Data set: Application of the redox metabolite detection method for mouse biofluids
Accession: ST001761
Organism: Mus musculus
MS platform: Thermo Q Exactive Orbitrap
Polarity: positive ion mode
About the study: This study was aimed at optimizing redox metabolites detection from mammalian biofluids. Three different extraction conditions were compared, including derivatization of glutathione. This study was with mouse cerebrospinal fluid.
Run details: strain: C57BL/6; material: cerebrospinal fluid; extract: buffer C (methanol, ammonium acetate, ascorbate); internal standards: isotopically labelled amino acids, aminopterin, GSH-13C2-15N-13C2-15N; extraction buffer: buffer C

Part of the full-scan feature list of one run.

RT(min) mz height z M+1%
9.16 218.995 3.6e4 - -
9.16 280.104 3.3e4 - -
9.16 219.047 2.9e4 - -
9.18 486.071 7.0e4 - -
9.18 272.043 6.9e4 - -
9.18 411.032 6.8e4 - -
9.18 132.056 5.4e4 - -
9.18 130.065 5.0e4 - -
9.18 759.052 5.0e4 - -
9.18 147.055 4.3e4 - -
9.18 174.992 3.9e4 - -
9.18 124.039 3.8e4 - -
9.18 457.157 3.3e4 - -
9.18 405.299 2.4e4 - -
9.21 147.126 7.1e4 - -
9.21 130.091 6.3e4 - -
9.21 475.037 5.6e4 - -
9.21 232.996 5.3e4 - -
9.21 128.018 5.3e4 - -
9.21 324.023 5.0e4 - -
9.21 418.064 4.5e4 - -
9.21 181.122 3.8e4 - -
9.23 479.031 6.5e4 - -
9.23 97.028 4.4e4 - -
9.23 169.086 4.1e4 - -
9.23 229.235 3.1e4 - -
9.23 169.986 2.6e4 - -
9.23 392.042 2.5e4 - -
9.26 133.061 8.3e4 - -
9.26 507.125 7.8e4 - -
9.26 620.435 4.9e4 - -
9.26 758.219 4.2e4 - -
9.26 223.063 3.4e4 - -
9.26 251.070 3.3e4 - -
9.26 220.182 2.8e4 - -
9.26 220.998 2.6e4 - -
9.26 189.149 2.2e4 - -
9.28 415.041 7.8e4 - -
9.28 85.052 5.6e4 - -
9.28 112.039 5.6e4 - -
9.28 438.378 4.8e4 - -
9.28 664.461 4.6e4 - -
9.28 374.031 4.1e4 - -
9.28 118.086 4.1e4 - -
9.28 179.064 3.9e4 - -
9.28 156.138 3.5e4 - -
9.28 178.123 3.0e4 - -
9.28 115.075 2.9e4 - -
9.28 127.112 2.9e4 - -
9.31 345.077 5.1e4 - -
9.31 572.045 4.0e4 - -
9.31 612.181 3.3e4 - -
9.31 138.055 3.0e4 - -
9.31 549.123 2.7e4 - -
9.33 588.023 4.2e4 - -
9.33 235.969 3.4e4 - -
9.33 126.055 3.3e4 - -
9.33 390.051 3.1e4 - -
9.33 185.153 2.6e4 - -
9.33 197.153 2.5e4 - -
9.36 185.032 7.3e4 - -
9.36 589.032 5.6e4 - -
9.36 418.009 4.8e4 - -
9.36 346.007 3.9e4 - -
9.36 280.162 2.6e4 - -
9.36 87.044 2.3e4 - -
9.38 289.079 6.1e4 - -
9.38 380.972 5.3e4 - -
9.38 281.012 5.0e4 - -
9.38 301.998 4.6e4 - -
9.38 278.124 4.2e4 - -
9.38 145.049 4.0e4 - -
9.38 217.107 3.2e4 - -
9.38 617.029 2.8e4 - -
9.38 376.017 2.6e4 - -
9.38 261.144 2.5e4 - -
9.38 332.005 2.4e4 - -
9.38 309.227 2.3e4 - -
9.38 215.164 2.0e4 - -
9.41 405.020 6.8e4 - -
9.41 256.092 5.7e4 - -
9.41 155.043 5.0e4 - -
9.41 611.011 4.6e4 - -
9.41 325.112 4.2e4 - -
9.41 253.179 3.8e4 - -
9.41 127.039 3.0e4 - -
9.41 595.036 2.8e4 - -
9.41 539.055 2.4e4 - -
9.41 172.141 2.2e4 - -
9.43 398.982 4.2e4 - -
9.43 583.044 3.0e4 - -
9.43 605.026 2.9e4 - -
9.43 196.105 2.4e4 - -
9.46 111.117 2.4e4 - -
9.48 312.167 4.0e4 - -
9.48 231.058 2.5e4 - -
9.48 685.202 2.5e4 - -
9.51 413.017 3.6e4 - -
9.51 186.149 3.2e4 - -
9.51 213.048 2.8e4 - -
9.51 627.007 2.4e4 - -
9.51 180.159 2.2e4 - -
9.51 170.092 1.7e4 - -
9.51 220.997 1.7e4 - -
9.53 384.114 6.9e4 - -
9.53 476.394 6.2e4 - -
9.53 308.091 4.8e4 - -
9.53 428.995 3.6e4 - -
9.53 132.102 2.5e4 - -
9.53 109.101 2.2e4 - -
9.53 400.253 1.8e4 - -
9.56 183.149 5.3e4 - -
9.56 277.994 4.8e4 - -
9.56 261.120 3.8e4 - -
9.56 241.154 3.6e4 - -
9.56 244.190 2.9e4 - -
9.56 512.415 2.7e4 - -
9.56 193.122 2.7e4 - -
9.56 276.960 2.6e4 - -
9.56 556.441 2.5e4 - -
9.56 117.102 2.4e4 - -
9.56 191.111 2.3e4 - -
9.56 238.180 2.2e4 - -
9.56 175.112 2.1e4 - -
9.56 260.983 1.9e4 - -
9.58 280.027 5.4e4 - -
9.58 493.349 4.0e4 - -
9.58 364.136 2.8e4 - -
9.58 708.487 2.4e4 - -
9.58 577.413 2.4e4 - -
9.58 362.211 2.2e4 - -
9.58 168.138 2.1e4 - -
9.61 242.985 8.2e4 - -
9.61 314.146 2.2e4 - -
9.61 136.112 1.9e4 - -
9.63 230.006 7.3e4 - -
9.63 249.095 4.8e4 - -
9.63 521.381 3.7e4 - -
9.63 138.091 2.7e4 - -
9.63 139.075 2.4e4 - -
9.63 268.190 2.3e4 - -
9.66 125.038 4.2e4 - -
9.66 198.038 3.6e4 - -
9.66 153.071 3.3e4 - -
9.66 99.055 1.9e4 - -
9.68 263.073 5.9e4 - -
9.68 150.014 4.9e4 - -
9.68 153.091 3.5e4 - -
9.68 294.227 3.4e4 - -
9.68 493.407 3.0e4 - -
9.68 471.104 2.8e4 - -
9.68 103.955 2.5e4 - -
9.68 289.273 2.3e4 - -
9.68 400.305 2.3e4 - -
9.68 131.086 2.3e4 - -
9.68 197.154 2.2e4 - -
9.68 156.102 2.0e4 - -
9.68 448.349 1.9e4 - -
9.68 163.112 1.8e4 - -
9.68 143.154 1.7e4 - -
9.71 110.057 7.5e4 - -
9.71 250.050 7.1e4 - -
9.71 170.129 6.1e4 - -
9.71 448.290 5.9e4 - -
9.71 435.300 5.0e4 - -
9.71 340.393 4.8e4 - -
9.71 145.170 4.2e4 - -
9.71 488.300 4.0e4 - -
9.71 203.223 4.0e4 - -
9.71 374.062 3.3e4 - -
9.71 141.139 3.2e4 - -
9.71 125.107 3.0e4 - -
9.71 170.165 2.9e4 - -
9.71 198.112 2.6e4 - -
9.71 142.134 2.6e4 - -
9.71 557.245 2.5e4 - -
9.71 107.065 2.5e4 - -
9.71 157.170 2.5e4 - -
9.71 156.149 2.4e4 - -
9.71 117.139 2.3e4 - -
9.71 88.039 2.3e4 - -
9.71 202.922 2.2e4 - -
9.71 136.950 1.9e4 - -
9.71 74.079 1.7e4 - -
9.73 258.980 3.6e4 - -
9.73 181.008 3.2e4 - -
9.73 188.129 2.8e4 - -
9.73 125.096 2.7e4 - -
9.73 182.024 2.3e4 - -
9.73 164.128 2.1e4 - -
9.73 185.165 2.0e4 - -
9.73 96.957 1.9e4 - -
9.73 155.081 1.8e4 - -
9.76 442.166 4.2e4 - -
9.76 327.252 3.6e4 - -
9.76 124.041 3.4e4 - -
9.76 157.122 2.8e4 - -
9.76 238.001 2.1e4 - -
9.76 180.044 2.1e4 - -
9.76 122.006 2.1e4 - -
